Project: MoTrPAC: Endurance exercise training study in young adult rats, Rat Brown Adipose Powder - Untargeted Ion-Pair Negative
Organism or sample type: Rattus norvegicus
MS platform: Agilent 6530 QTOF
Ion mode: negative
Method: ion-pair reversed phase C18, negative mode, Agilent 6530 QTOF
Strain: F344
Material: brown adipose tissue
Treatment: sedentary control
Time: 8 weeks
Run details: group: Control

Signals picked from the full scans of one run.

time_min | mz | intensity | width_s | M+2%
6.73 | 668.930 | 2.5e3 | 8 | -
6.73 | 534.188 | 2.4e3 | 9 | -
6.73 | 991.039 | 2.3e3 | 4 | -
6.73 | 1056.922 | 2.2e3 | 7 | -
6.73 | 614.922 | 2.1e3 | 10 | -
6.75 | 746.978 | 1.1e4 | 8 | -
6.75 | 1119.003 | 4.5e3 | 7 | -
6.75 | 844.956 | 3.8e3 | 9 | -
6.75 | 518.071 | 2.4e3 | 7 | -
6.75 | 675.142 | 2.4e3 | 4 | -
6.75 | 797.047 | 2.3e3 | 4 | -
6.75 | 503.129 | 2.1e3 | 7 | -
6.75 | 840.945 | 2.1e3 | 6 | -
6.76 | 1112.987 | 1.1e4 | 6 | 22
6.76 | 828.990 | 8.7e3 | 8 | -
6.76 | 742.968 | 8.7e3 | 6 | -
6.76 | 574.965 | 8.0e3 | 7 | -
6.76 | 1108.977 | 7.6e3 | 5 | 55
6.76 | 250.974 | 6.9e3 | 6 | -
6.76 | 914.981 | 6.4e3 | 4 | 53
6.76 | 470.901 | 6.3e3 | 5 | -
6.76 | 1016.969 | 6.1e3 | 6 | -
6.76 | 1130.959 | 5.9e3 | 6 | 45
6.76 | 288.944 | 5.8e3 | 7 | -
6.76 | 420.923 | 5.7e3 | 8 | -
6.76 | 822.973 | 5.5e3 | 6 | -
6.76 | 592.938 | 5.1e3 | 10 | -
6.76 | 936.965 | 4.9e3 | 6 | 59
6.76 | 1188.984 | 4.7e3 | 6 | -
6.76 | 1194.998 | 4.5e3 | 6 | -
6.76 | 468.902 | 4.2e3 | 5 | -
6.76 | 458.962 | 4.0e3 | 6 | -
6.76 | 994.986 | 3.7e3 | 4 | -
6.76 | 1083.986 | 3.6e3 | 4 | -
6.76 | 1001.002 | 3.5e3 | 6 | -
6.76 | 467.902 | 3.3e3 | 5 | -
6.76 | 666.059 | 3.1e3 | 5 | -
6.76 | 1034.943 | 3.0e3 | 6 | -
6.76 | 570.283 | 3.0e3 | 8 | -
6.76 | 469.902 | 2.6e3 | 6 | -
6.76 | 363.033 | 2.6e3 | 8 | -
6.76 | 1191.008 | 2.6e3 | 4 | -
6.76 | 958.947 | 2.5e3 | 6 | -
6.76 | 226.927 | 2.4e3 | 10 | -
6.78 | 328.997 | 9.2e3 | 13 | -
6.78 | 380.978 | 4.3e3 | 7 | -
6.78 | 764.951 | 4.2e3 | 7 | 50
6.78 | 472.906 | 2.5e3 | 4 | -
6.78 | 306.894 | 2.1e3 | 8 | -
6.80 | 752.994 | 7.1e3 | 9 | -
6.80 | 940.974 | 6.4e3 | 9 | -
6.80 | 341.006 | 4.4e3 | 8 | -
6.80 | 768.960 | 3.9e3 | 9 | -
6.80 | 946.990 | 3.8e3 | 9 | -
6.80 | 1134.970 | 3.6e3 | 8 | -
6.80 | 226.926 | 2.5e3 | 13 | -
6.80 | 1152.942 | 2.3e3 | 6 | -
6.80 | 786.932 | 2.2e3 | 10 | -
6.81 | 502.990 | 6.8e3 | 5 | -
6.81 | 580.983 | 4.4e3 | 17 | -
6.81 | 872.951 | 2.5e3 | 6 | -
6.81 | 482.102 | 2.4e3 | 6 | -
6.83 | 373.024 | 1.0e4 | 6 | -
6.83 | 417.049 | 9.6e3 | 5 | -
6.83 | 379.040 | 9.5e3 | 5 | -
6.83 | 506.999 | 8.6e3 | 6 | -
6.83 | 435.021 | 5.9e3 | 4 | -
6.83 | 524.972 | 5.3e3 | 5 | -
6.83 | 445.049 | 5.2e3 | 5 | -
6.83 | 457.002 | 5.0e3 | 9 | -
6.83 | 319.018 | 4.9e3 | 5 | -
6.83 | 611.044 | 4.9e3 | 4 | -
6.83 | 513.016 | 4.5e3 | 5 | -
6.83 | 367.056 | 3.6e3 | 5 | -
6.83 | 679.008 | 3.4e3 | 6 | -
6.83 | 437.017 | 3.0e3 | 4 | -
6.83 | 583.033 | 2.5e3 | 7 | -
6.83 | 455.024 | 2.3e3 | 7 | -
6.85 | 395.005 | 1.1e4 | 6 | -
6.85 | 423.066 | 9.6e3 | 4 | -
6.85 | 229.070 | 8.5e3 | 4 | -
6.85 | 263.008 | 6.6e3 | 5 | -
6.85 | 439.029 | 6.3e3 | 4 | -
6.85 | 218.982 | 6.1e3 | 6 | -
6.85 | 305.056 | 5.8e3 | 4 | -
6.85 | 185.043 | 5.1e3 | 6 | -
6.85 | 352.957 | 5.0e3 | 6 | -
6.85 | 477.009 | 4.8e3 | 8 | -
6.85 | 543.078 | 4.1e3 | 4 | -
6.85 | 387.057 | 4.1e3 | 5 | -
6.85 | 499.052 | 3.2e3 | 4 | -
6.85 | 300.984 | 2.9e3 | 5 | -
6.85 | 354.954 | 2.8e3 | 6 | -
6.85 | 434.957 | 2.6e3 | 6 | -
6.85 | 528.980 | 2.6e3 | 6 | -
6.86 | 261.030 | 7.7e3 | 6 | -
6.86 | 425.034 | 4.2e3 | 8 | -
6.86 | 514.983 | 4.0e3 | 21 | -
6.86 | 318.077 | 3.6e3 | 6 | -
6.86 | 494.043 | 3.4e3 | 11 | -
6.86 | 382.986 | 2.8e3 | 10 | -
6.86 | 467.028 | 2.6e3 | 4 | -
6.86 | 566.956 | 2.5e3 | 9 | -
6.86 | 426.076 | 2.1e3 | 8 | -
6.88 | 189.041 | 7.4e3 | 7 | -
6.88 | 478.091 | 6.9e3 | 6 | -
6.88 | 500.073 | 5.3e3 | 7 | -
6.88 | 100.934 | 4.6e3 | 20 | -
6.88 | 595.044 | 4.6e3 | 8 | -
6.88 | 346.057 | 4.2e3 | 5 | -
6.90 | 132.924 | 1.0e4 | 7 | -
6.90 | 178.844 | 9.2e3 | 5 | -
6.90 | 432.981 | 6.1e3 | 21 | -
6.90 | 180.842 | 5.8e3 | 6 | -
6.90 | 115.921 | 5.1e3 | 15 | -
6.90 | 404.043 | 3.6e3 | 8 | -
6.90 | 99.926 | 3.3e3 | 20 | -
6.90 | 486.040 | 2.8e3 | 6 | -
6.90 | 165.895 | 2.7e3 | 5 | -
6.90 | 129.020 | 2.6e3 | 6 | -
6.90 | 522.055 | 2.4e3 | 4 | -
6.90 | 143.913 | 2.1e3 | 4 | -
6.91 | 328.059 | 8.8e3 | 6 | -
6.91 | 382.052 | 6.2e3 | 7 | -
6.91 | 301.969 | 5.3e3 | 8 | -
6.91 | 847.066 | 4.2e3 | 7 | -
6.91 | 385.023 | 3.8e3 | 11 | -
6.91 | 426.030 | 3.3e3 | 7 | -
6.91 | 617.024 | 2.7e3 | 5 | -
6.91 | 406.005 | 2.6e3 | 10 | -
6.91 | 163.897 | 2.4e3 | 5 | -
6.91 | 176.937 | 2.2e3 | 14 | -
6.93 | 191.020 | 5.5e3 | 5 | -
6.93 | 360.014 | 4.4e3 | 6 | -
6.93 | 198.919 | 4.2e3 | 14 | -
6.93 | 248.021 | 3.3e3 | 5 | -
6.93 | 869.048 | 2.8e3 | 7 | -
6.93 | 596.985 | 2.2e3 | 6 | -
6.93 | 388.934 | 2.2e3 | 20 | -
6.95 | 255.984 | 3.7e3 | 19 | -
6.95 | 250.996 | 3.6e3 | 6 | -
6.95 | 265.944 | 3.1e3 | 5 | -
6.96 | 402.965 | 2.2e3 | 11 | -
6.96 | 533.229 | 2.1e3 | 5 | -
6.96 | 569.206 | 2.1e3 | 5 | -
6.98 | 288.121 | 5.2e3 | 6 | -
6.98 | 296.973 | 3.9e3 | 10 | -
6.98 | 304.982 | 3.2e3 | 8 | -
6.98 | 110.986 | 3.0e3 | 11 | -
6.98 | 353.953 | 2.4e3 | 17 | -
6.98 | 378.977 | 2.3e3 | 12 | -
6.98 | 424.938 | 2.3e3 | 10 | -
6.98 | 438.985 | 2.2e3 | 5 | -
6.98 | 410.922 | 2.2e3 | 15 | -
7.00 | 372.960 | 5.3e3 | 11 | -
7.00 | 454.961 | 3.8e3 | 11 | -
7.00 | 390.933 | 3.4e3 | 23 | -
7.00 | 536.964 | 2.6e3 | 8 | -
7.00 | 446.098 | 2.6e3 | 6 | -
7.00 | 472.935 | 2.4e3 | 18 | -
7.00 | 466.920 | 2.2e3 | 12 | -
7.01 | 350.111 | 2.2e3 | 6 | -
7.05 | 520.989 | 2.8e3 | 7 | -
7.05 | 394.955 | 2.5e3 | 12 | -
7.05 | 368.154 | 2.3e3 | 15 | -
7.06 | 387.026 | 7.1e3 | 12 | -
7.06 | 374.993 | 5.6e3 | 20 | -
7.06 | 456.995 | 3.5e3 | 17 | -
7.06 | 518.949 | 2.5e3 | 17 | -
7.08 | 301.976 | 3.1e3 | 9 | -
7.08 | 435.955 | 2.2e3 | 15 | -
7.08 | 442.967 | 2.1e3 | 16 | -
7.08 | 576.934 | 2.1e3 | 14 | -
7.10 | 340.996 | 1.0e4 | 14 | -
7.10 | 505.001 | 9.1e3 | 11 | -
7.10 | 469.029 | 3.6e3 | 10 | -
7.10 | 347.013 | 3.3e3 | 10 | -
7.10 | 408.983 | 3.2e3 | 9 | -
7.10 | 540.970 | 2.7e3 | 18 | -
7.10 | 425.974 | 2.7e3 | 12 | -
7.10 | 318.976 | 2.4e3 | 18 | -
7.10 | 236.948 | 2.3e3 | 14 | -
7.10 | 545.015 | 2.2e3 | 14 | -
7.10 | 237.951 | 2.1e3 | 13 | -
7.11 | 398.982 | 9.0e3 | 17 | -
7.11 | 463.011 | 8.6e3 | 16 | -
7.11 | 305.023 | 7.8e3 | 13 | -
7.11 | 480.985 | 6.6e3 | 14 | 49
7.11 | 516.955 | 5.0e3 | 13 | -
7.11 | 440.962 | 4.8e3 | 12 | -
7.11 | 580.987 | 4.4e3 | 10 | -
7.11 | 511.018 | 2.6e3 | 7 | -
7.11 | 622.975 | 2.5e3 | 11 | -
7.11 | 258.992 | 2.5e3 | 13 | -
7.11 | 558.949 | 2.3e3 | 7 | -
7.11 | 616.929 | 2.2e3 | 9 | -
7.11 | 446.962 | 2.1e3 | 11 | -
7.13 | 498.984 | 7.6e3 | 15 | -
7.13 | 276.942 | 6.3e3 | 17 | -
7.13 | 316.979 | 6.3e3 | 19 | -
